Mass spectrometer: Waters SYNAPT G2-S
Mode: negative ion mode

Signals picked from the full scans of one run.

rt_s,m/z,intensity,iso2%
315,383.077,4.3e2,-
315,369.097,4.1e2,-
315,434.914,3.7e2,-
316,333.093,1.9e3,-
316,327.075,7.0e2,-
316,225.112,4.7e2,-
316,341.866,4.0e2,-
317,384.934,2.4e3,-
317,428.250,5.6e2,-
317,240.911,4.6e2,-
317,361.095,4.3e2,-
317,218.982,4.1e2,-
317,502.900,3.7e2,-
318,433.108,4.4e2,-
318,244.887,4.3e2,-
318,396.122,4.3e2,-
319,297.132,2.9e3,-
319,364.179,1.5e3,-
319,131.062,1.4e3,-
319,365.121,6.6e2,-
319,341.063,6.4e2,-
319,153.019,6.1e2,-
319,592.872,4.5e2,-
319,398.901,3.9e2,-
321,304.913,9.2e2,-
323,410.130,3.8e3,-
323,157.087,5.7e2,-
323,275.093,5.1e2,-
323,444.865,4.1e2,-
324,459.128,2.5e3,-
324,285.171,1.8e3,-
324,353.157,7.5e2,-
324,270.096,5.9e2,-
324,301.119,5.9e2,-
325,202.109,2.4e3,-
325,353.032,7.4e2,-
326,241.108,3.7e3,-
326,263.090,3.3e3,-
326,331.076,1.0e3,-
326,359.123,8.0e2,-
326,181.087,5.0e2,-
326,399.063,4.6e2,-
327,295.116,1.0e3,-
327,227.128,1.0e3,-
327,315.134,5.7e2,-
327,255.123,4.9e2,-
327,217.108,4.1e2,-
328,243.123,1.6e3,-
328,265.106,1.1e3,-
328,594.960,9.0e2,-
329,375.082,3.4e3,-
329,390.999,2.4e3,-
329,295.013,2.4e3,-
329,263.052,2.3e3,-
329,353.100,2.2e3,-
329,458.986,2.0e3,-
329,526.973,1.4e3,-
329,452.969,1.4e3,-
329,249.008,1.2e3,-
329,384.982,1.1e3,-
329,459.034,1.1e3,-
329,369.017,1.0e3,-
329,437.004,1.0e3,-
329,229.941,9.9e2,-
329,637.326,9.6e2,-
329,363.001,9.3e2,-
329,199.007,8.3e2,-
329,119.051,8.2e2,-
329,301.030,8.1e2,-
329,316.995,7.8e2,-
329,520.956,7.5e2,-
329,111.082,7.5e2,-
329,206.082,7.3e2,-
329,331.038,7.0e2,-
329,223.014,6.8e2,-
329,533.038,6.4e2,-
329,465.049,6.3e2,-
329,705.312,6.2e2,-
329,325.023,6.0e2,-
329,277.070,5.4e2,-
329,588.943,5.3e2,-
329,662.948,4.3e2,-
329,498.975,4.0e2,-
330,223.100,5.0e2,-
331,579.277,1.1e3,-
332,121.066,1.5e3,-
332,217.018,4.4e2,-
333,172.958,5.9e2,-
333,357.004,4.8e2,-
333,249.964,4.6e2,-
335,335.021,1.5e3,-
335,354.989,1.3e3,-
335,383.062,9.0e2,-
335,524.883,4.7e2,-
335,279.232,4.1e2,-
335,281.138,3.8e2,-
336,351.017,5.6e2,-
336,255.065,4.2e2,-
337,205.044,1.4e3,-
337,177.050,1.2e3,-
337,162.026,7.7e2,-
337,193.051,4.7e2,-
338,242.943,3.0e3,-
338,180.973,2.8e3,-
338,363.017,1.6e3,-
338,383.080,1.2e3,-
338,363.180,1.0e3,-
338,271.061,5.8e2,-
338,339.088,5.0e2,-
338,178.933,4.7e2,-
339,409.059,5.6e2,-
340,130.966,2.6e3,-
340,188.035,8.3e2,-
340,360.912,6.4e2,-
340,283.155,6.3e2,-
340,283.061,5.9e2,-
340,220.061,5.7e2,-
340,456.898,4.4e2,-
340,293.101,4.3e2,-
340,351.141,4.2e2,-
341,349.164,8.1e2,-
341,535.250,6.7e2,-
341,528.262,5.5e2,-
341,316.081,4.7e2,-
341,534.842,3.9e2,-
341,351.216,3.9e2,-
342,316.947,4.0e3,-
342,310.930,2.0e3,-
342,520.909,1.4e3,-
342,248.092,1.2e3,-
342,236.093,1.0e3,-
342,518.869,8.3e2,-
342,525.232,7.4e2,-
342,298.942,6.2e2,-
342,380.175,4.3e2,-
343,269.045,3.7e3,-
343,395.207,5.7e2,-
343,225.113,4.4e2,-
344,329.102,2.5e3,-
344,349.002,2.3e3,-
344,370.985,6.4e2,-
344,383.042,5.4e2,-
344,348.148,3.9e2,-
345,233.093,5.9e2,-
345,244.880,4.6e2,-
345,440.886,3.7e2,-
348,203.129,1.0e3,-
348,243.160,6.4e2,-
349,357.003,1.9e3,-
349,217.108,1.8e3,-
349,239.090,8.7e2,-
349,378.985,8.2e2,-
349,393.064,6.8e2,-
349,466.194,5.9e2,-
349,353.032,5.9e2,-
349,265.109,4.5e2,-
350,381.101,1.7e3,-
350,292.925,7.2e2,-
350,525.303,4.2e2,-
350,157.087,4.2e2,-
351,381.100,1.8e3,-
351,137.024,9.4e2,-
351,285.170,9.1e2,-
351,303.123,7.1e2,-
351,403.084,5.7e2,-
351,353.159,3.7e2,-
352,512.853,4.1e2,-
353,679.317,1.1e3,-
353,519.143,6.7e2,-
353,249.928,5.3e2,-
353,181.941,5.1e2,-
353,260.932,5.1e2,-
353,351.144,5.0e2,-
353,283.155,4.6e2,-
354,388.995,1.7e3,-
354,179.028,1.6e3,-
354,321.079,9.3e2,-
354,690.306,4.6e2,-
354,563.282,4.4e2,-
354,261.113,3.9e2,-
355,379.211,2.3e3,-
355,793.333,1.7e3,-
355,367.012,1.6e3,-
355,317.139,1.2e3,-
355,265.118,5.8e2,-
355,262.928,5.6e2,-
355,178.021,4.6e2,-
356,530.277,2.3e3,-
356,339.044,1.7e3,-
356,405.025,5.7e2,-
356,244.061,5.6e2,-
356,429.209,5.4e2,-
356,524.886,4.1e2,-
357,387.201,1.6e3,-
357,238.932,5.6e2,-
357,186.114,5.4e2,-
357,488.169,3.9e2,-
357,330.914,3.8e2,-
359,351.017,3.2e3,-
359,361.222,2.4e3,-
